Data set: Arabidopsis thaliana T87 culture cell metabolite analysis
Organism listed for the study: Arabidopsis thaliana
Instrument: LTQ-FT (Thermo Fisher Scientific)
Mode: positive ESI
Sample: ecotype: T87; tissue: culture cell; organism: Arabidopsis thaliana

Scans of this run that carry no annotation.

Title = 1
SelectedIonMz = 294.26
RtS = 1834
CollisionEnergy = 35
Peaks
250.10 <11>
249.04 <100>

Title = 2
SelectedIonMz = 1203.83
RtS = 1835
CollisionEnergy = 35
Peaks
1187.85 <37>
1186.74 <41>
1185.76 <56>
1184.27 <100>
1182.50 <30>
1181.34 <27>
1180.36 <45>
1177.39 <54>
1175.37 <39>
1171.35 <36>
1166.34 <43>
1164.70 <28>
1162.84 <46>
1156.52 <34>
1151.60 <27>
1150.29 <38>
1137.56 <29>
1136.50 <27>
1134.18 <30>
1099.73 <27>
1067.39 <38>
1047.69 <29>

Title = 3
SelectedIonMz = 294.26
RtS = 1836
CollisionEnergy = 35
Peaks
250.08 <11>
249.01 <100>

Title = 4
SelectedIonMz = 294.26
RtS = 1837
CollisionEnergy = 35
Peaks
250.07 <9>
249.03 <100>

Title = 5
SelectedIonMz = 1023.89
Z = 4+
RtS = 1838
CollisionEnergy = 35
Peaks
1332.16 <47>
1285.64 <65>
1172.00 <53>
1137.40 <61>
1133.68 <65>
1087.54 <93>
1086.53 <50>
1075.09 <55>
1066.89 <100>
1063.54 <53>
1055.02 <42>
1050.48 <44>
1044.82 <62>
1004.62 <56>
1000.32 <57>
997.70 <49>
986.18 <61>
978.76 <41>
973.60 <63>
971.87 <49>
965.98 <72>
936.94 <48>

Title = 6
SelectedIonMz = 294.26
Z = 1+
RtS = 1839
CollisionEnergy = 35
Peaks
250.10 <11>
249.08 <100>

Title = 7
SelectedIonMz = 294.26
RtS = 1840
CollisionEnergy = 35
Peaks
250.17 <11>
249.05 <100>

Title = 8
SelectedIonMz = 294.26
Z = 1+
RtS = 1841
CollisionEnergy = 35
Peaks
250.05 <11>
249.08 <100>

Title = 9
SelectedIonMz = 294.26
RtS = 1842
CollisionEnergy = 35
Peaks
250.17 <11>
249.03 <100>

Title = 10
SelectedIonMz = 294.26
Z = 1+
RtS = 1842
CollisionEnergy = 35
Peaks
250.11 <10>
248.99 <100>

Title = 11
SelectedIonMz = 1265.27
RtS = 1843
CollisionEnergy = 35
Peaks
1246.82 <100>
1244.88 <40>
1240.97 <93>
1238.92 <37>
1237.55 <58>
1234.15 <82>
1229.61 <28>
1227.68 <32>
1189.27 <33>
1184.52 <45>
1177.01 <26>
1165.52 <40>
1163.76 <59>
1150.68 <36>
1139.72 <72>
1126.93 <51>
1102.29 <26>
1099.45 <30>
1054.35 <37>
1006.04 <55>
984.04 <28>
928.94 <49>

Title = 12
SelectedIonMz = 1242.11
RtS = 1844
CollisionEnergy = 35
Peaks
1225.51 <48>
1224.47 <56>
1223.12 <44>
1221.40 <46>
1217.90 <73>
1215.86 <100>
1214.64 <40>
1213.13 <56>
1207.11 <79>
1205.49 <44>
1196.79 <39>
1195.07 <39>
1192.76 <38>
1177.57 <70>
1171.92 <47>
1162.68 <87>
1147.45 <66>
1135.44 <40>
1133.21 <45>
1124.81 <73>
1118.12 <48>
1062.36 <60>

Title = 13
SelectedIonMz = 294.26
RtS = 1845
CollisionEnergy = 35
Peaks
250.03 <10>
249.01 <100>

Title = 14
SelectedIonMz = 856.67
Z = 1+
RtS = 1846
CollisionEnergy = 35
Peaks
840.38 <37>
839.63 <24>
838.63 <25>
837.92 <29>
837.16 <25>
833.51 <48>
832.66 <30>
831.52 <44>
830.91 <34>
827.49 <33>
825.24 <40>
824.18 <100>
822.75 <32>
813.68 <70>
811.58 <46>
801.93 <61>
800.80 <44>
784.34 <23>
754.85 <35>
750.15 <23>
719.16 <29>
718.14 <40>

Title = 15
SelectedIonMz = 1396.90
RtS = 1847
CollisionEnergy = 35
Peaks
1378.93 <36>
1375.28 <27>
1374.54 <49>
1373.46 <73>
1371.51 <100>
1370.71 <46>
1369.96 <42>
1368.87 <50>
1367.05 <32>
1362.34 <29>
1350.36 <43>
1349.48 <44>
1347.64 <44>
1344.56 <31>
1337.34 <33>
1335.85 <30>
1329.72 <34>
1320.46 <28>
1285.09 <40>
1262.90 <27>
1244.21 <30>
1221.75 <31>

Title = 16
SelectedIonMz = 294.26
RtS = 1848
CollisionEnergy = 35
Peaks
250.12 <10>
249.09 <100>

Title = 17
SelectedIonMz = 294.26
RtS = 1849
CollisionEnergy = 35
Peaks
250.04 <7>
249.06 <100>

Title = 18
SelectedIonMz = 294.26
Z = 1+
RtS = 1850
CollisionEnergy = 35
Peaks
250.14 <10>
249.06 <100>

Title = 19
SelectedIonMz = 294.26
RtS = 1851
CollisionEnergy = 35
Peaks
250.02 <9>
249.03 <100>

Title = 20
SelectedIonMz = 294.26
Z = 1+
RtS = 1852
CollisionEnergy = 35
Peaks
250.06 <11>
249.04 <100>

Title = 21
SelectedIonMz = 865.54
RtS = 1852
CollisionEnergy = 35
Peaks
852.02 <34>
843.47 <84>
842.30 <37>
830.63 <51>
829.73 <30>
820.07 <69>
818.36 <62>
817.22 <26>
816.56 <23>
814.54 <32>
813.00 <27>
809.50 <61>
806.32 <27>
803.73 <30>
800.97 <21>
793.76 <54>
789.89 <100>
782.13 <37>
775.47 <21>
773.77 <36>
724.71 <48>
713.42 <22>

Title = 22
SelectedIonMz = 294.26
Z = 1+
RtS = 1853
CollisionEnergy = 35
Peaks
250.13 <8>
249.03 <100>

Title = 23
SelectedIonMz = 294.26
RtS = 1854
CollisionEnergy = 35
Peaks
250.06 <8>
249.06 <100>

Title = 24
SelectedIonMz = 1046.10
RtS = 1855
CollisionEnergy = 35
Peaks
1028.41 <45>
1025.24 <85>
1023.68 <47>
1022.29 <69>
1015.57 <56>
1013.06 <50>
1011.42 <40>
1010.68 <100>
1006.99 <41>
996.87 <49>
993.50 <65>
976.80 <51>
971.38 <62>
967.72 <48>
962.21 <43>
961.21 <92>
958.12 <42>
946.62 <71>
925.70 <44>
905.98 <50>
875.08 <52>
741.45 <48>

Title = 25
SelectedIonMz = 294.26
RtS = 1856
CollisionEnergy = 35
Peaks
250.14 <11>
249.07 <100>

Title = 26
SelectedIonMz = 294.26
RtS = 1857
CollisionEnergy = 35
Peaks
250.15 <9>
249.03 <100>

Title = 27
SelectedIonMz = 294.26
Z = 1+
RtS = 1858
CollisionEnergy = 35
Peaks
250.14 <10>
249.07 <100>

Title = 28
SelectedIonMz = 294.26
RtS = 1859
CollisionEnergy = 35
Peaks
250.07 <9>
249.07 <100>

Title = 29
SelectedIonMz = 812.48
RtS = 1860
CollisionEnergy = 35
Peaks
800.69 <25>
799.01 <29>
797.20 <46>
794.75 <74>
793.44 <100>
792.37 <42>
790.41 <25>
788.01 <22>
784.45 <45>
783.55 <28>
781.45 <28>
776.69 <35>
774.03 <33>
766.71 <37>
742.08 <28>
739.32 <33>
737.14 <32>
715.64 <29>
706.13 <28>
699.98 <23>
616.87 <30>
589.11 <31>

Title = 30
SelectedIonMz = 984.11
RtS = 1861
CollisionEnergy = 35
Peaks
961.99 <45>
960.61 <95>
959.71 <39>
958.54 <35>
955.61 <39>
954.17 <38>
952.09 <37>
943.62 <42>
941.62 <61>
937.83 <36>
929.47 <40>
923.24 <100>
907.22 <52>
902.77 <65>
900.59 <45>
897.49 <42>
891.70 <49>
884.23 <54>
877.96 <37>
872.20 <45>
863.91 <73>
784.64 <53>

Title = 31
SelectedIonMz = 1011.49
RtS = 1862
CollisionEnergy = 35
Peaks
994.08 <56>
991.65 <100>
990.16 <60>
985.88 <94>
981.80 <96>
980.97 <44>
973.17 <36>
971.74 <60>
970.82 <54>
964.66 <54>
963.23 <74>
960.45 <44>
954.97 <40>
952.88 <81>
942.21 <53>
941.14 <41>
927.65 <40>
903.22 <80>
883.10 <52>
869.23 <68>
837.49 <49>
749.52 <75>

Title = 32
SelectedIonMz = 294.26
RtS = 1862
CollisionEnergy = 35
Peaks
250.15 <10>
249.00 <100>

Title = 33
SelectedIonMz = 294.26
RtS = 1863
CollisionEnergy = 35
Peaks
250.12 <9>
249.04 <100>

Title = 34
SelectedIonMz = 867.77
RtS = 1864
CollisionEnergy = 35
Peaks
849.50 <100>
847.11 <49>
844.87 <45>
842.33 <47>
841.56 <95>
839.95 <35>
835.13 <24>
834.32 <32>
825.43 <27>
824.38 <56>
818.94 <43>
817.38 <75>
812.65 <36>
810.81 <22>
806.65 <30>
801.15 <24>
784.37 <21>
775.28 <54>
767.42 <28>
759.64 <23>
643.66 <23>
628.50 <20>

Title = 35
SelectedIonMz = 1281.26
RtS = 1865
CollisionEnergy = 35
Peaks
1265.53 <27>
1261.84 <28>
1260.81 <84>
1259.79 <46>
1258.80 <82>
1257.84 <100>
1247.08 <39>
1246.08 <87>
1242.03 <27>
1236.78 <29>
1211.22 <57>
1203.57 <33>
1184.05 <32>
1177.32 <51>
1170.20 <31>
1165.82 <49>
1110.58 <39>
1096.42 <45>
1094.03 <31>
1034.06 <38>
1015.88 <27>
906.34 <28>

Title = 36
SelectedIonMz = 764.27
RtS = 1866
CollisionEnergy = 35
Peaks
749.12 <35>
748.11 <66>
745.17 <35>
744.17 <30>
741.21 <32>
740.11 <80>
738.47 <31>
737.34 <27>
735.32 <45>
734.31 <32>
732.35 <36>
730.22 <33>
728.88 <23>
726.53 <23>
724.22 <100>
717.48 <24>
714.13 <45>
710.90 <62>
703.04 <36>
684.87 <23>
676.80 <32>
539.88 <65>

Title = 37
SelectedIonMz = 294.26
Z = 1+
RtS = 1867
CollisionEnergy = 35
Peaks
250.08 <11>
249.07 <100>

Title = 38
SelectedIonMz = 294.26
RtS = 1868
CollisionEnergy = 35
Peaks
249.99 <9>
249.03 <100>

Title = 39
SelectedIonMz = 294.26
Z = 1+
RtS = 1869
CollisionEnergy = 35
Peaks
250.15 <10>
249.05 <100>

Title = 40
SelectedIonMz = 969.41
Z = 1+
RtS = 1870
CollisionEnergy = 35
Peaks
952.75 <100>
951.01 <63>
949.48 <34>
948.00 <31>
939.09 <29>
936.68 <68>
935.57 <50>
932.81 <28>
931.76 <31>
930.00 <27>
919.80 <53>
919.09 <40>
918.19 <40>
916.60 <30>
914.98 <29>
913.74 <72>
891.01 <28>
887.20 <31>
883.55 <36>
874.59 <32>
865.04 <28>
793.12 <41>

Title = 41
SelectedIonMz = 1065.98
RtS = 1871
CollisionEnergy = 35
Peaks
1050.15 <83>
1047.81 <100>
1047.01 <42>
1045.16 <58>
1043.05 <57>
1040.94 <75>
1038.37 <43>
1037.28 <75>
1034.97 <98>
1031.39 <79>
1030.16 <55>
1028.53 <56>
1024.92 <96>
1017.48 <50>
1006.37 <55>
975.86 <44>
972.90 <50>
970.75 <48>
961.39 <64>
946.43 <43>
927.59 <57>
921.71 <62>

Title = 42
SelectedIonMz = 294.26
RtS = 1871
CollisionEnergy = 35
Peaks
250.12 <10>
249.05 <100>

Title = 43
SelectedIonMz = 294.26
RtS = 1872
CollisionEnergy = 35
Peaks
250.03 <10>
249.07 <100>
173.07 <4>

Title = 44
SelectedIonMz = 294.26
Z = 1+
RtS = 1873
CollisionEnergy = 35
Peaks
250.11 <8>
249.06 <100>

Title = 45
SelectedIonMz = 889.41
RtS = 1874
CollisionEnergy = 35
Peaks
874.72 <47>
872.31 <100>
871.38 <51>
870.63 <57>
868.46 <43>
863.70 <43>
860.20 <69>
854.83 <44>
852.57 <35>
850.66 <51>
839.73 <33>
820.40 <61>
818.40 <33>
814.66 <32>
811.31 <55>
809.52 <58>
806.01 <36>
794.81 <41>
790.64 <33>
787.89 <42>
757.46 <45>
660.63 <42>

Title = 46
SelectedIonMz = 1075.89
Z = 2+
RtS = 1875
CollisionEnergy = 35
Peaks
1360.03 <41>
1195.72 <42>
1171.97 <100>
1169.02 <40>
1162.63 <47>
1151.87 <75>
1147.75 <83>
1145.80 <44>
1136.87 <39>
1129.77 <39>
1128.84 <44>
1124.89 <65>
1113.78 <46>
1100.75 <73>
1059.76 <40>
1056.57 <91>
1048.09 <40>
1046.94 <39>
1035.59 <49>
1033.59 <52>
1031.19 <73>
990.54 <50>

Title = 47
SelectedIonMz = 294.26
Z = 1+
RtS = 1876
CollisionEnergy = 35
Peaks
250.10 <11>
249.02 <100>

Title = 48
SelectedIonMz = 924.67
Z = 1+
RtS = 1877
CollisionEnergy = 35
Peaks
909.44 <31>
908.15 <22>
905.50 <58>
903.13 <23>
901.82 <22>
899.15 <78>
889.85 <31>
884.91 <35>
882.85 <81>
880.87 <37>
878.35 <40>
873.40 <100>
872.50 <20>
868.75 <28>
867.89 <27>
862.46 <26>
847.12 <40>
821.52 <23>
808.73 <24>
764.51 <19>
757.98 <30>
756.09 <20>

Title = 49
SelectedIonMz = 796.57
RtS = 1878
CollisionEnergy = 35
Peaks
783.07 <38>
779.24 <39>
778.21 <67>
777.11 <26>
775.99 <100>
774.80 <31>
773.61 <65>
769.57 <41>
767.42 <40>
766.41 <82>
764.36 <37>
763.55 <53>
761.45 <40>
759.26 <51>
754.06 <48>
747.93 <85>
738.51 <51>
698.32 <30>
696.57 <23>
687.52 <47>
630.06 <78>
539.79 <24>

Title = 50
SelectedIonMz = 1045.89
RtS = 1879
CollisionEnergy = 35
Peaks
1030.58 <39>
1029.25 <31>
1025.34 <100>
1021.82 <46>
1012.97 <49>
1011.23 <60>
1010.38 <77>
1007.47 <39>
1000.74 <40>
992.94 <48>
986.71 <32>
985.23 <43>
982.54 <72>
978.34 <37>
967.30 <35>
956.43 <33>
951.78 <56>
938.16 <40>
935.07 <35>
910.15 <63>
905.29 <50>
879.02 <40>

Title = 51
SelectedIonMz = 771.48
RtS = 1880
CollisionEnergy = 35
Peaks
760.22 <23>
758.10 <23>
756.24 <29>
755.43 <45>
753.09 <59>
752.35 <49>
751.24 <100>
748.22 <26>
745.41 <33>
741.48 <99>
737.76 <21>
735.93 <43>
734.83 <45>
732.31 <23>
725.28 <63>
720.97 <49>
718.04 <34>
709.74 <22>
696.52 <21>
689.20 <57>
656.63 <24>
641.49 <22>

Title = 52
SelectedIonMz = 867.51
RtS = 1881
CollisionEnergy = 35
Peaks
855.93 <34>
852.83 <36>
851.60 <32>
850.67 <33>
849.56 <69>
848.18 <71>
847.22 <100>
845.55 <69>
843.11 <34>
841.71 <63>
840.97 <41>
838.10 <31>
836.73 <50>
831.10 <34>
827.60 <35>
826.19 <48>
808.61 <38>
806.91 <73>
805.04 <56>
803.47 <73>
797.32 <39>
773.30 <35>

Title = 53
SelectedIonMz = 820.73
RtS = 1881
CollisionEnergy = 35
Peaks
811.16 <17>
807.06 <45>
805.64 <30>
801.73 <49>
800.29 <13>
797.01 <19>
791.61 <23>
784.36 <62>
782.92 <15>
780.52 <27>
777.40 <30>
775.11 <14>
773.32 <14>
765.73 <21>
764.28 <70>
757.42 <16>
751.82 <37>
744.58 <100>
737.54 <47>
698.58 <26>
693.41 <27>
681.34 <33>

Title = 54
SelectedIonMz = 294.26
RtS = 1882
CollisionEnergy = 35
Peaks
250.09 <8>
249.06 <100>

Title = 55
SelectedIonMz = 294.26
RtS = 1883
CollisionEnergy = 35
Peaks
250.05 <8>
249.03 <100>

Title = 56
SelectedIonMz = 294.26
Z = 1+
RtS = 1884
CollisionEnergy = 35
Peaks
250.07 <8>
249.08 <100>

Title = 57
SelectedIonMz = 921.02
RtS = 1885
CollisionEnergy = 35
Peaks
905.53 <41>
898.74 <34>
896.09 <96>
894.90 <64>
889.97 <34>
888.45 <46>
884.57 <34>
883.58 <34>
879.51 <36>
877.69 <74>
873.72 <53>
861.96 <57>
854.68 <58>
849.88 <36>
848.82 <38>
848.07 <100>
843.49 <40>
806.95 <67>
800.32 <46>
785.93 <35>
774.40 <42>
771.76 <57>

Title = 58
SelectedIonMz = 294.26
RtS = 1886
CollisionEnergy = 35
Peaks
250.08 <9>
249.05 <100>

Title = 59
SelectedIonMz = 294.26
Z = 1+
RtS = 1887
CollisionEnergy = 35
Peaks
250.14 <11>
249.05 <100>

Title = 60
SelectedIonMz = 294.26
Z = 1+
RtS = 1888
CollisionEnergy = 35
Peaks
250.05 <10>
249.01 <100>

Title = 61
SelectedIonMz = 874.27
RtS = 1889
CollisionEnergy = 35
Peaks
860.76 <37>
853.31 <100>
850.86 <61>
847.89 <26>
846.71 <76>
845.11 <22>
827.14 <25>
822.39 <30>
821.39 <55>
820.08 <74>
815.84 <79>
810.96 <21>
804.78 <25>
803.45 <41>
800.20 <25>
796.56 <28>
795.51 <26>
793.90 <78>
771.54 <20>
753.43 <24>
750.10 <38>
735.28 <33>

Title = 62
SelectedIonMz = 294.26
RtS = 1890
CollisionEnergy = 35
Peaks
250.14 <11>
249.10 <100>

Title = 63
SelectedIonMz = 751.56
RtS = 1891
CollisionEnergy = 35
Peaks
735.40 <44>
734.62 <100>
733.61 <74>
732.30 <28>
731.28 <35>
728.46 <70>
727.73 <21>
725.86 <62>
721.80 <32>
719.57 <28>
714.83 <34>
706.47 <23>
704.45 <16>
703.76 <20>
696.51 <21>
680.37 <18>
678.56 <25>
668.29 <25>
664.63 <17>
662.51 <27>
622.43 <20>
470.10 <16>
